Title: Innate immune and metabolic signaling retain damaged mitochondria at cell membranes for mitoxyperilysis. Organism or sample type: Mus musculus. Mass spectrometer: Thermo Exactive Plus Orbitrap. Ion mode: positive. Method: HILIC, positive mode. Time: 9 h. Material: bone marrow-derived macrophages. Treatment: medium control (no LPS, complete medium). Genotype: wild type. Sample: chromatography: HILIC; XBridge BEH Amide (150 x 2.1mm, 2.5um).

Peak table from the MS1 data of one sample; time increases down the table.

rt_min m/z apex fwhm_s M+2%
10.25 841.470 7.5e5 16 79
10.25 761.624 6.7e5 12 -
10.25 723.539 6.4e5 12 -
10.25 754.533 4.9e5 9 -
10.25 784.014 4.7e5 9 -
10.25 463.329 4.1e5 12 -
10.25 99.055 3.4e5 19 -
10.25 479.324 3.1e5 12 -
10.25 899.430 3.0e5 16 -
10.25 813.492 2.9e5 9 -
10.25 741.528 2.5e5 9 -
10.25 812.493 2.1e5 9 -
10.28 426.357 2.5e6 9 -
10.28 226.191 2.3e6 47 -
10.28 61.040 1.9e6 33 -
10.28 711.539 5.9e5 12 -
10.28 243.182 2.8e5 55 -
10.28 485.358 2.3e5 16 -
10.32 697.523 1.1e6 12 -
10.32 134.060 3.2e5 50 -
10.36 118.086 7.0e5 45 -
10.36 187.126 5.8e5 330 -
10.36 661.526 2.0e5 12 -
10.40 123.079 1.9e6 9 -
10.40 152.070 1.8e6 50 -
10.40 82.052 1.6e6 9 -
10.40 81.045 1.0e6 9 -
10.40 240.045 4.3e5 52 -
10.44 494.360 4.3e5 19 -
10.44 398.325 3.5e5 10 -
10.44 434.339 2.9e5 10 -
10.48 508.375 3.9e5 12 -
10.52 473.264 2.5e6 10 -
10.52 460.268 2.2e6 10 -
10.52 432.237 1.8e6 10 -
10.52 119.085 6.2e5 10 -
10.52 141.102 3.5e5 19 -
10.52 71.085 2.8e5 17 -
10.52 135.080 2.8e5 17 -
10.52 168.126 2.6e5 26 -
